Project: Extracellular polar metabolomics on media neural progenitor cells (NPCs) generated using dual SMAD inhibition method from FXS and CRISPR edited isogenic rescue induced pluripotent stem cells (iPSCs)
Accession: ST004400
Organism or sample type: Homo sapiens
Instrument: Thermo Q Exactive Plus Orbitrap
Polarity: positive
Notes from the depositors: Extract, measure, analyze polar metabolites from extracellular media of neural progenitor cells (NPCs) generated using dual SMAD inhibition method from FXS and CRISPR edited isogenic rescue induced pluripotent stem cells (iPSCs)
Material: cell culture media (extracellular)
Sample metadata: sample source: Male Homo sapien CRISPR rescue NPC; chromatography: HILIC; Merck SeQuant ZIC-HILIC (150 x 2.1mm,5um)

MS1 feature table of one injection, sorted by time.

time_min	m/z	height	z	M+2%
4.87	120.089	1.6e5	-	-
4.87	228.102	1.4e5	-	-
4.87	214.099	1.4e5	-	-
4.87	261.121	1.3e5	-	-
4.87	333.168	1.2e5	-	-
4.87	148.075	1.2e5	-	-
4.87	166.155	1.1e5	-	-
4.87	534.190	9.8e4	-	-
4.87	211.053	8.3e4	-	-
4.87	163.111	6.9e4	-	-
4.89	230.117	2.2e5	-	-
4.89	122.096	2.0e5	-	-
4.89	255.155	1.9e5	-	-
4.89	121.087	1.3e5	-	-
4.89	216.084	1.1e5	-	-
4.89	421.137	1.1e5	-	-
4.89	120.039	9.8e4	-	-
4.89	258.133	9.0e4	-	-
4.92	139.086	3.6e5	-	-
4.92	179.118	1.5e5	-	-
4.92	270.108	1.3e5	-	-
4.92	73.085	1.3e5	-	-
4.92	365.206	1.0e5	-	-
4.92	227.102	8.2e4	-	-
4.94	277.114	3.5e5	1	-
4.94	117.102	3.0e5	-	-
4.94	245.059	1.1e5	-	-
4.94	185.128	1.1e5	-	-
4.94	275.103	1.1e5	-	-
4.94	175.107	8.4e4	-	-
4.96	251.096	7.8e4	-	-
4.96	206.128	6.9e4	-	-
4.99	209.102	1.1e5	-	-
4.99	111.044	8.5e4	-	-
4.99	200.092	8.3e4	-	-
4.99	265.121	8.1e4	-	-
4.99	303.123	7.4e4	-	-
4.99	156.102	6.0e4	-	-
5.01	162.112	2.4e5	-	-
5.01	185.092	2.1e5	-	-
5.01	150.112	1.0e5	-	-
5.01	220.040	9.9e4	-	-
5.01	192.088	6.6e4	-	-
5.01	200.237	5.9e4	-	-
5.01	564.358	5.4e4	-	-
5.04	139.018	2.7e5	-	-
5.04	118.091	1.7e5	-	-
5.04	222.112	1.4e5	-	-
5.04	265.139	1.0e5	-	-
5.04	72.045	6.8e4	-	-
5.04	189.159	6.6e4	-	-
5.04	183.088	4.8e4	-	-
5.06	96.081	3.0e5	-	-
5.06	182.104	2.9e5	-	-
5.06	155.081	2.8e5	-	-
5.06	162.102	1.8e5	-	-
5.06	214.143	1.4e5	-	-
5.06	141.121	1.4e5	-	-
5.06	127.050	9.9e4	-	-
5.06	257.149	5.9e4	-	-
5.08	146.081	3.9e5	-	-
5.08	150.077	3.9e5	-	-
5.08	122.071	2.6e5	-	-
5.08	165.102	2.5e5	-	-
5.08	142.097	2.2e5	-	-
5.08	128.118	1.9e5	-	-
5.08	118.123	1.1e5	-	-
5.08	254.159	9.8e4	-	-
5.08	134.117	7.9e4	-	-
5.08	217.104	6.8e4	-	-
5.08	207.124	6.5e4	-	-
5.08	228.134	6.4e4	-	-
5.08	178.114	5.2e4	-	-
5.11	123.040	4.0e5	-	-
5.11	109.076	3.1e5	-	-
5.11	169.097	3.0e5	-	-
5.11	138.043	2.5e5	-	-
5.11	192.113	1.5e5	-	-
5.11	250.079	1.3e5	-	-
5.11	128.953	1.1e5	-	-
5.11	144.138	9.9e4	-	-
5.13	200.176	1.6e5	-	-
5.13	118.082	1.4e5	-	-
5.13	293.170	1.0e5	-	-
5.13	196.108	6.6e4	-	-
5.16	183.113	1.9e5	-	-
5.16	98.097	1.6e5	-	-
5.16	178.072	1.3e5	-	-
5.16	184.181	1.1e5	-	-
5.16	75.056	6.2e4	-	-
5.16	118.092	6.1e4	-	-
5.16	177.095	5.9e4	-	-
5.18	89.108	3.7e5	-	-
5.18	143.081	3.1e5	-	-
5.18	114.111	2.5e5	-	-
5.18	231.134	2.0e5	-	-
5.18	164.067	1.2e5	-	-
5.18	266.053	1.2e5	-	-
5.18	228.097	1.2e5	-	-
5.18	416.372	1.1e5	-	-
5.18	117.139	1.0e5	-	-
5.18	130.050	8.2e4	-	-
5.18	206.103	6.3e4	-	-
5.18	133.133	5.8e4	-	-
5.18	175.108	5.6e4	-	-
5.20	158.129	2.7e5	-	-
5.20	211.107	1.9e5	-	-
5.20	97.992	1.6e5	-	-
5.20	275.067	9.2e4	-	-
5.20	119.118	8.8e4	-	-
5.20	368.424	7.8e4	-	-
5.23	130.123	4.3e5	-	-
5.23	154.134	3.8e5	-	-
5.23	176.066	3.3e5	-	-
5.23	85.076	3.3e5	-	-
5.23	217.118	2.3e5	-	-
5.23	120.102	2.2e5	-	-
5.23	225.131	2.0e5	-	-
5.23	428.275	1.5e5	-	-
5.23	146.165	1.4e5	-	-
5.23	182.165	1.4e5	-	-
5.23	149.128	1.2e5	-	-
5.23	180.113	1.2e5	-	-
5.23	192.138	9.0e4	-	-
5.23	71.061	8.2e4	-	-
5.23	157.170	8.1e4	-	-
5.23	116.143	7.8e4	-	-
5.23	122.077	6.2e4	-	-
5.25	190.107	3.5e5	-	-
5.25	132.096	3.2e5	-	-
5.25	195.113	2.8e5	-	-
5.25	102.092	2.7e5	-	-
5.25	208.144	2.6e5	-	-
5.25	114.103	2.6e5	-	-
5.25	136.087	2.4e5	-	-
5.25	144.113	2.2e5	-	-
5.25	125.107	2.1e5	-	-
5.25	210.079	2.0e5	-	-
5.25	129.139	2.0e5	-	-
5.25	163.086	1.7e5	-	-
5.25	101.108	1.6e5	-	-
5.25	158.117	1.5e5	-	-
5.25	156.077	1.2e5	-	-
5.25	268.140	1.1e5	-	-
5.25	255.046	9.5e4	-	-
5.25	206.128	9.3e4	-	-
5.25	187.144	8.9e4	-	-
5.25	239.248	8.3e4	-	-
5.25	198.149	7.8e4	-	-
5.25	205.097	7.2e4	-	-
5.25	209.128	7.1e4	-	-
5.25	103.123	6.5e4	-	-
5.27	132.098	3.6e5	-	-
5.27	198.079	3.4e5	-	-
5.27	197.128	2.9e5	-	-
5.27	222.116	2.4e5	-	-
5.27	126.066	2.4e5	-	-
5.27	196.133	2.2e5	-	-
5.27	210.123	1.4e5	-	-
5.27	167.118	1.4e5	-	-
5.27	168.149	1.3e5	-	-
5.27	132.092	1.3e5	-	-
5.27	84.045	1.2e5	-	-
5.27	132.114	1.1e5	-	-
5.27	247.106	9.8e4	-	-
5.27	236.072	8.2e4	-	-
5.27	162.022	7.9e4	-	-
5.30	253.085	3.7e5	-	-
5.30	150.077	3.7e5	-	-
5.30	283.069	3.2e5	-	-
5.30	152.118	3.0e5	-	-
5.30	151.086	2.3e5	-	-
5.30	141.138	1.9e5	-	-
5.30	177.102	1.6e5	-	-
5.30	370.233	1.6e5	-	-
5.30	87.094	1.5e5	-	-
5.30	223.165	1.5e5	-	-
5.30	150.102	1.4e5	-	-
5.30	155.154	1.3e5	-	-
5.30	182.084	1.3e5	-	-
5.30	179.081	1.3e5	-	-
5.30	158.040	1.1e5	-	-
5.30	230.149	1.1e5	-	-
5.30	170.096	9.3e4	-	-
5.30	119.086	8.5e4	-	-
5.30	236.124	8.4e4	-	-
5.30	230.102	6.8e4	-	-
5.32	203.175	3.5e5	-	-
5.32	157.133	2.7e5	-	-
5.32	182.129	2.1e5	-	-
5.32	472.176	2.0e5	-	-
5.32	221.092	2.0e5	-	-
5.32	251.054	1.8e5	-	-
5.32	229.118	1.7e5	-	-
5.32	339.373	1.5e5	-	-
5.32	210.112	1.5e5	-	-
5.32	280.121	1.4e5	-	-
5.32	143.118	1.3e5	-	-
5.32	284.196	1.2e5	-	-
5.32	182.092	1.2e5	-	-
